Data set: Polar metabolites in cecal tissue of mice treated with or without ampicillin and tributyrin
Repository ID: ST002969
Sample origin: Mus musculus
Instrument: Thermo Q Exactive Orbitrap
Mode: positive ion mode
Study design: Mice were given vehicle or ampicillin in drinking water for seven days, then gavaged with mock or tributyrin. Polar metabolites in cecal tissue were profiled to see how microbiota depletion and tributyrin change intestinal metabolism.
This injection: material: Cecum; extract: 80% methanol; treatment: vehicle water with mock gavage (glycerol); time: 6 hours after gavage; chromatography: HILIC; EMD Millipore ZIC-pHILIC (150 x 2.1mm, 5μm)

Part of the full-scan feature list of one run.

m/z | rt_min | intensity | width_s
137.059 | 7.18 | 1.7e5 | 17
372.077 | 7.18 | 1.5e5 | 23
115.069 | 7.18 | 1.2e5 | 31
144.065 | 7.18 | 9.4e4 | 21
180.102 | 7.18 | 9.3e4 | 21
186.222 | 7.18 | 9.0e4 | 19
173.136 | 7.18 | 5.5e4 | 188
111.092 | 7.18 | 5.0e4 | 52
91.095 | 7.18 | 4.8e4 | 27
187.108 | 7.18 | 4.7e4 | 44
166.098 | 7.18 | 4.4e4 | 46
222.149 | 7.18 | 3.9e4 | 77
137.046 | 7.18 | 3.5e4 | 23
159.113 | 7.18 | 3.3e4 | 21
58.064 | 7.21 | 8.9e4 | 17
75.055 | 7.21 | 5.8e4 | 52
290.269 | 7.21 | 4.8e4 | 35
59.072 | 7.21 | 4.7e4 | 8
165.112 | 7.21 | 4.3e4 | 15
371.081 | 7.21 | 4.1e4 | 10
147.092 | 7.21 | 3.8e4 | 17
236.113 | 7.21 | 3.3e4 | 33
692.342 | 7.22 | 9.2e4 | 31
73.002 | 7.24 | 2.9e5 | 6
58.065 | 7.24 | 2.1e5 | 21
173.081 | 7.24 | 1.2e5 | 13
272.096 | 7.24 | 1.1e5 | 13
59.073 | 7.24 | 7.3e4 | 15
134.060 | 7.24 | 6.7e4 | 19
57.034 | 7.24 | 6.2e4 | 19
293.104 | 7.24 | 4.9e4 | 12
209.068 | 7.24 | 4.5e4 | 41
271.598 | 7.24 | 4.4e4 | 8
73.028 | 7.24 | 4.3e4 | 13
57.033 | 7.24 | 3.6e4 | 17
124.076 | 7.24 | 3.2e4 | 31
461.181 | 7.25 | 2.9e5 | 21
543.187 | 7.25 | 1.1e5 | 15
525.197 | 7.25 | 5.7e4 | 13
548.318 | 7.25 | 4.7e4 | 35
506.236 | 7.25 | 4.1e4 | 21
452.312 | 7.25 | 3.7e4 | 21
85.028 | 7.27 | 3.9e5 | 17
294.100 | 7.27 | 1.8e5 | 19
139.098 | 7.27 | 1.1e5 | 71
130.123 | 7.27 | 6.5e4 | 146
62.289 | 7.27 | 5.8e4 | 13
357.170 | 7.27 | 5.5e4 | 8
603.342 | 7.28 | 2.1e5 | 19
625.323 | 7.28 | 3.9e4 | 27
73.002 | 7.31 | 3.7e5 | 10
100.039 | 7.31 | 2.3e5 | 25
140.082 | 7.31 | 5.6e4 | 268
73.065 | 7.31 | 4.8e4 | 33
110.060 | 7.34 | 1.3e5 | 21
117.066 | 7.34 | 7.5e4 | 44
146.056 | 7.34 | 3.8e4 | 34
463.161 | 7.34 | 1.1e5 | 17
460.277 | 7.34 | 4.0e4 | 19
368.137 | 7.37 | 2.2e5 | 13
220.108 | 7.37 | 4.6e4 | 17
185.092 | 7.37 | 3.7e4 | 12
232.040 | 7.37 | 3.5e4 | 13
258.108 | 7.40 | 6.3e4 | 19
367.141 | 7.40 | 5.4e4 | 13
215.103 | 7.43 | 2.9e5 | 31
227.125 | 7.43 | 1.5e5 | 13
122.043 | 7.43 | 1.2e5 | 25
152.022 | 7.43 | 7.6e4 | 13
264.126 | 7.43 | 7.5e4 | 13
180.138 | 7.43 | 5.2e4 | 21
229.118 | 7.43 | 4.4e4 | 15
141.054 | 7.43 | 3.6e4 | 15
85.051 | 7.43 | 3.5e4 | 21
199.108 | 7.43 | 3.4e4 | 13
168.069 | 7.43 | 3.3e4 | 10
115.063 | 7.47 | 2.3e5 | 17
73.002 | 7.47 | 2.0e5 | 12
193.088 | 7.47 | 1.3e5 | 17
136.048 | 7.47 | 1.1e5 | 13
196.064 | 7.47 | 1.0e5 | 21
325.154 | 7.47 | 9.4e4 | 13
140.082 | 7.47 | 6.0e4 | 10
173.092 | 7.47 | 5.9e4 | 17
186.076 | 7.47 | 5.9e4 | 15
112.039 | 7.47 | 5.8e4 | 17
188.092 | 7.47 | 4.1e4 | 62
165.112 | 7.47 | 4.0e4 | 17
192.091 | 7.47 | 3.7e4 | 12
219.134 | 7.47 | 3.6e4 | 17
310.147 | 7.50 | 4.8e4 | 13
122.096 | 7.50 | 3.6e4 | 52
145.097 | 7.50 | 3.4e4 | 21
666.273 | 7.50 | 5.8e4 | 31
210.114 | 7.53 | 2.2e5 | 15
277.199 | 7.53 | 9.0e4 | 180
209.118 | 7.53 | 8.7e4 | 13
84.044 | 7.53 | 7.5e4 | 46
182.081 | 7.53 | 4.3e4 | 25
246.093 | 7.53 | 3.4e4 | 17
257.113 | 7.56 | 1.4e5 | 17
145.134 | 7.56 | 1.1e5 | 17
152.047 | 7.56 | 8.7e4 | 19
150.076 | 7.56 | 6.4e4 | 21
62.060 | 7.56 | 6.2e4 | 29
313.176 | 7.56 | 5.1e4 | 36
204.087 | 7.56 | 4.8e4 | 25
109.076 | 7.56 | 4.4e4 | 96
168.065 | 7.56 | 3.8e4 | 21
326.183 | 7.59 | 1.8e5 | 21
181.053 | 7.59 | 4.7e4 | 21
132.065 | 7.59 | 4.2e4 | 25
186.112 | 7.59 | 4.0e4 | 33
124.059 | 7.59 | 3.8e4 | 98
236.113 | 7.59 | 3.8e4 | 12
154.097 | 7.59 | 3.6e4 | 15
181.108 | 7.59 | 3.4e4 | 17
115.075 | 7.59 | 3.3e4 | 38
183.101 | 7.59 | 3.2e4 | 42
692.268 | 7.60 | 6.1e4 | 19
617.321 | 7.60 | 5.7e4 | 33
105.066 | 7.63 | 2.0e5 | 17
392.221 | 7.63 | 1.8e5 | 21
83.085 | 7.63 | 1.1e5 | 9
207.159 | 7.63 | 7.4e4 | 142
415.193 | 7.63 | 6.5e4 | 19
249.144 | 7.63 | 6.2e4 | 19
202.107 | 7.63 | 4.9e4 | 31
231.170 | 7.63 | 4.9e4 | 21
225.123 | 7.63 | 4.9e4 | 31
189.148 | 7.63 | 3.9e4 | 31
168.069 | 7.63 | 3.8e4 | 9
214.099 | 7.63 | 3.7e4 | 31
702.288 | 7.63 | 2.0e5 | 15
471.159 | 7.63 | 5.4e4 | 25
834.438 | 7.63 | 4.3e4 | 13
460.247 | 7.63 | 4.2e4 | 17
708.296 | 7.63 | 3.3e4 | 13
433.203 | 7.66 | 2.8e5 | 15
73.002 | 7.66 | 1.6e5 | 8
267.174 | 7.66 | 1.5e5 | 19
140.037 | 7.66 | 1.2e5 | 15
55.054 | 7.66 | 7.9e4 | 19
411.216 | 7.66 | 7.4e4 | 21
154.086 | 7.66 | 6.9e4 | 31
196.080 | 7.66 | 5.3e4 | 36
101.060 | 7.66 | 4.9e4 | 33
55.054 | 7.66 | 3.6e4 | 17
359.326 | 7.66 | 3.4e4 | 27
176.092 | 7.66 | 3.4e4 | 29
415.225 | 7.66 | 3.3e4 | 15
481.180 | 7.66 | 2.9e5 | 17
654.311 | 7.66 | 9.6e4 | 15
767.395 | 7.66 | 9.2e4 | 13
681.359 | 7.66 | 3.4e4 | 11
138.055 | 7.69 | 2.1e5 | 21
126.066 | 7.69 | 1.2e5 | 27
58.065 | 7.69 | 8.4e4 | 13
254.140 | 7.69 | 8.0e4 | 15
237.114 | 7.69 | 6.2e4 | 13
156.065 | 7.69 | 4.3e4 | 21
95.085 | 7.69 | 4.1e4 | 25
280.263 | 7.69 | 4.0e4 | 52
186.149 | 7.69 | 3.6e4 | 29
231.134 | 7.69 | 3.5e4 | 33
131.118 | 7.69 | 3.4e4 | 21
245.149 | 7.69 | 3.4e4 | 27
455.185 | 7.69 | 1.7e5 | 25
820.279 | 7.69 | 5.7e4 | 15
836.253 | 7.69 | 5.3e4 | 15
615.145 | 7.69 | 5.0e4 | 17
658.283 | 7.69 | 4.9e4 | 21
599.171 | 7.69 | 3.5e4 | 17
196.133 | 7.72 | 4.7e5 | 17
142.086 | 7.72 | 9.3e4 | 44
147.121 | 7.72 | 6.2e4 | 23
261.075 | 7.72 | 5.9e4 | 31
327.175 | 7.72 | 5.5e4 | 23
262.069 | 7.72 | 4.6e4 | 27
112.076 | 7.72 | 4.3e4 | 48
122.071 | 7.72 | 3.5e4 | 38
137.081 | 7.75 | 1.0e5 | 13
119.070 | 7.75 | 5.5e4 | 13
145.097 | 7.75 | 3.6e4 | 27
131.070 | 7.75 | 3.4e4 | 15
98.096 | 7.75 | 3.3e4 | 35
242.113 | 7.75 | 3.3e4 | 19
184.118 | 7.78 | 1.4e5 | 15
169.133 | 7.78 | 9.1e4 | 21
185.128 | 7.78 | 8.5e4 | 23
57.034 | 7.78 | 3.5e4 | 15
125.082 | 7.78 | 3.3e4 | 31
271.092 | 7.82 | 5.3e4 | 14
235.913 | 7.82 | 4.3e4 | 36
166.072 | 7.85 | 2.2e5 | 13
205.047 | 7.85 | 7.0e4 | 17
276.180 | 7.85 | 6.4e4 | 21
239.114 | 7.85 | 3.6e4 | 17
186.185 | 7.85 | 3.4e4 | 31
139.098 | 7.88 | 1.6e5 | 36
247.075 | 7.88 | 7.1e4 | 19
164.092 | 7.88 | 6.9e4 | 23
342.202 | 7.88 | 5.9e4 | 35
222.149 | 7.88 | 3.3e4 | 17
174.149 | 7.91 | 1.7e5 | 17
73.003 | 7.94 | 1.7e5 | 15
226.128 | 7.94 | 1.3e5 | 21
62.037 | 7.98 | 2.0e5 | 23
158.092 | 7.98 | 1.4e5 | 27
129.102 | 7.98 | 1.3e5 | 23
63.044 | 7.98 | 9.6e4 | 17
261.121 | 7.98 | 7.1e4 | 35
231.084 | 7.98 | 4.0e4 | 10
165.112 | 7.98 | 3.2e4 | 19
124.039 | 8.01 | 2.9e5 | 21
74.071 | 8.01 | 3.6e4 | 10
166.097 | 8.01 | 3.4e4 | 54
102.066 | 8.04 | 3.6e5 | 25
139.098 | 8.04 | 2.0e5 | 10
113.034 | 8.04 | 1.3e5 | 21
235.080 | 8.04 | 6.6e4 | 21
245.077 | 8.04 | 5.4e4 | 21
730.202 | 8.05 | 3.5e4 | 13
62.043 | 8.07 | 3.3e5 | 23
232.040 | 8.07 | 1.1e5 | 21
252.049 | 8.07 | 6.5e4 | 21
291.049 | 8.07 | 5.9e4 | 15
275.075 | 8.07 | 4.6e4 | 13
240.098 | 8.07 | 3.6e4 | 15
263.110 | 8.07 | 3.6e4 | 13
57.034 | 8.07 | 3.5e4 | 8
478.147 | 8.08 | 4.4e4 | 17
216.066 | 8.11 | 9.4e4 | 25
251.054 | 8.11 | 5.9e4 | 17
98.060 | 8.11 | 3.8e4 | 54
60.081 | 8.14 | 1.0e5 | 90
209.069 | 8.14 | 6.5e4 | 25
277.095 | 8.14 | 5.8e4 | 31
59.073 | 8.14 | 3.8e4 | 13
236.073 | 8.14 | 3.5e4 | 25
58.065 | 8.17 | 1.1e5 | 13
215.139 | 8.17 | 5.2e4 | 37
141.066 | 8.17 | 5.0e4 | 29
176.128 | 8.17 | 4.0e4 | 48
124.039 | 8.20 | 3.7e5 | 15
226.082 | 8.20 | 1.5e5 | 13
115.123 | 8.20 | 7.7e4 | 102
229.155 | 8.23 | 2.1e5 | 21
171.185 | 8.23 | 8.1e4 | 113
144.048 | 8.23 | 6.4e4 | 146
290.269 | 8.23 | 3.8e4 | 58
157.086 | 8.23 | 3.4e4 | 8
156.102 | 8.27 | 3.5e5 | 23
174.112 | 8.27 | 3.2e5 | 25
124.087 | 8.27 | 1.6e5 | 83
139.086 | 8.27 | 4.1e4 | 60
138.091 | 8.27 | 3.7e4 | 17
105.067 | 8.27 | 3.6e4 | 8
91.095 | 8.27 | 3.6e4 | 54
256.263 | 8.27 | 3.4e4 | 12
102.055 | 8.30 | 7.2e4 | 73
128.107 | 8.30 | 7.2e4 | 63
219.134 | 8.30 | 6.4e4 | 29
213.123 | 8.30 | 4.7e4 | 19
97.065 | 8.30 | 4.0e4 | 15
242.158 | 8.30 | 3.6e4 | 15
307.151 | 8.33 | 1.8e5 | 21
311.040 | 8.33 | 1.8e5 | 15
236.150 | 8.33 | 6.9e4 | 21
200.164 | 8.33 | 6.4e4 | 19
155.154 | 8.33 | 5.7e4 | 15
139.075 | 8.33 | 5.4e4 | 15
112.075 | 8.33 | 4.4e4 | 8
228.123 | 8.33 | 4.4e4 | 15
117.091 | 8.33 | 4.2e4 | 33
280.263 | 8.33 | 4.0e4 | 42
331.284 | 8.33 | 3.5e4 | 10
73.003 | 8.36 | 4.0e5 | 21
60.044 | 8.36 | 3.6e5 | 69
200.054 | 8.36 | 1.9e5 | 21
181.010 | 8.36 | 9.1e4 | 21
196.984 | 8.36 | 8.1e4 | 17
154.072 | 8.36 | 5.7e4 | 19
224.114 | 8.36 | 5.1e4 | 13
143.118 | 8.36 | 4.9e4 | 56
124.059 | 8.36 | 4.5e4 | 42
131.118 | 8.36 | 4.4e4 | 25
59.049 | 8.36 | 4.3e4 | 13
155.118 | 8.36 | 3.9e4 | 10
177.000 | 8.39 | 3.4e5 | 21
178.072 | 8.39 | 2.2e5 | 17
95.060 | 8.39 | 1.4e5 | 123
140.070 | 8.39 | 7.9e4 | 13
160.025 | 8.39 | 6.8e4 | 21
145.097 | 8.39 | 5.7e4 | 56
98.060 | 8.39 | 4.6e4 | 8
274.081 | 8.39 | 4.0e4 | 13
220.133 | 8.39 | 3.6e4 | 29
176.005 | 8.42 | 2.2e5 | 19
182.104 | 8.42 | 2.0e5 | 21
175.999 | 8.42 | 6.9e4 | 19
67.029 | 8.42 | 3.9e4 | 8
110.035 | 8.42 | 3.7e4 | 13
105.067 | 8.42 | 3.6e4 | 10
200.092 | 8.46 | 7.0e4 | 17
159.113 | 8.46 | 5.9e4 | 15
198.112 | 8.46 | 5.0e4 | 31
216.159 | 8.46 | 4.5e4 | 44
126.091 | 8.46 | 3.4e4 | 10
168.065 | 8.49 | 7.0e4 | 27
241.106 | 8.49 | 4.2e4 | 25
156.138 | 8.49 | 3.4e4 | 37
116.070 | 8.52 | 4.0e5 | 157
225.123 | 8.52 | 6.9e4 | 10
146.117 | 8.52 | 5.5e4 | 13
245.149 | 8.52 | 5.0e4 | 25
298.114 | 8.52 | 4.6e4 | 19
169.133 | 8.52 | 4.5e4 | 38
228.123 | 8.52 | 4.4e4 | 35
91.058 | 8.52 | 3.6e4 | 33
164.092 | 8.55 | 2.8e5 | 21
58.065 | 8.55 | 2.5e5 | 12
146.081 | 8.55 | 1.4e5 | 35
192.065 | 8.55 | 1.1e5 | 23
100.039 | 8.55 | 9.2e4 | 63
277.199 | 8.55 | 8.3e4 | 61
200.128 | 8.55 | 7.7e4 | 25
224.139 | 8.55 | 4.9e4 | 21
214.180 | 8.55 | 4.8e4 | 37
230.175 | 8.55 | 4.4e4 | 56
139.087 | 8.55 | 4.2e4 | 19
149.023 | 8.55 | 4.1e4 | 46
184.133 | 8.55 | 4.1e4 | 17
91.095 | 8.55 | 4.0e4 | 40
128.082 | 8.55 | 3.5e4 | 52
210.076 | 8.58 | 1.8e5 | 21
176.092 | 8.58 | 1.4e5 | 21
155.081 | 8.58 | 1.2e5 | 23
114.055 | 8.58 | 1.0e5 | 40
200.176 | 8.58 | 9.0e4 | 17
146.092 | 8.58 | 6.7e4 | 17
218.102 | 8.58 | 5.6e4 | 38
160.133 | 8.58 | 5.6e4 | 25
108.048 | 8.58 | 5.0e4 | 17
259.129 | 8.58 | 4.7e4 | 23
151.144 | 8.58 | 4.5e4 | 12
282.279 | 8.58 | 4.1e4 | 52
135.084 | 8.58 | 3.8e4 | 27
116.143 | 8.62 | 1.4e5 | 21
59.073 | 8.62 | 9.4e4 | 23
148.060 | 8.62 | 6.8e4 | 27
257.149 | 8.62 | 4.8e4 | 37
207.080 | 8.65 | 1.8e5 | 15
198.149 | 8.65 | 4.4e4 | 52
105.067 | 8.65 | 4.3e4 | 12
133.105 | 8.65 | 4.1e4 | 23
261.121 | 8.68 | 8.9e4 | 40
504.263 | 8.69 | 3.9e4 | 19
139.123 | 8.71 | 3.0e5 | 15
186.076 | 8.71 | 1.3e5 | 23
88.050 | 8.75 | 1.1e5 | 60
158.081 | 8.75 | 1.1e5 | 58
164.074 | 8.75 | 1.1e5 | 15
182.118 | 8.75 | 9.0e4 | 15
155.118 | 8.75 | 8.8e4 | 19
115.095 | 8.75 | 4.6e4 | 27
215.139 | 8.75 | 4.4e4 | 31
137.071 | 8.75 | 3.9e4 | 15
173.117 | 8.75 | 3.6e4 | 29
106.086 | 8.78 | 2.8e5 | 56
112.075 | 8.78 | 4.0e4 | 35
146.056 | 8.78 | 4.0e4 | 17
236.113 | 8.78 | 3.8e4 | 31
222.149 | 8.78 | 3.8e4 | 44
210.124 | 8.78 | 3.3e4 | 12
141.091 | 8.78 | 3.3e4 | 33
228.098 | 8.81 | 3.5e5 | 15
163.133 | 8.81 | 3.4e5 | 371
136.112 | 8.81 | 3.0e5 | 23
85.028 | 8.81 | 2.3e5 | 8
232.118 | 8.81 | 1.3e5 | 29
116.107 | 8.81 | 8.1e4 | 44
214.099 | 8.81 | 8.0e4 | 44
78.956 | 8.81 | 4.7e4 | 35
266.054 | 8.81 | 4.7e4 | 10
130.050 | 8.81 | 4.5e4 | 35
115.075 | 8.81 | 3.9e4 | 29
400.244 | 8.81 | 3.7e4 | 35
150.128 | 8.81 | 3.7e4 | 13
455.189 | 8.82 | 4.5e4 | 13
538.222 | 8.82 | 3.3e4 | 17
129.066 | 8.84 | 1.3e5 | 25
256.165 | 8.84 | 7.8e4 | 69
230.069 | 8.84 | 6.0e4 | 19
126.128 | 8.84 | 5.7e4 | 13
87.063 | 8.84 | 5.5e4 | 61
423.183 | 8.84 | 5.1e4 | 25
193.134 | 8.84 | 4.8e4 | 44
250.080 | 8.84 | 4.8e4 | 15
128.082 | 8.84 | 4.7e4 | 15
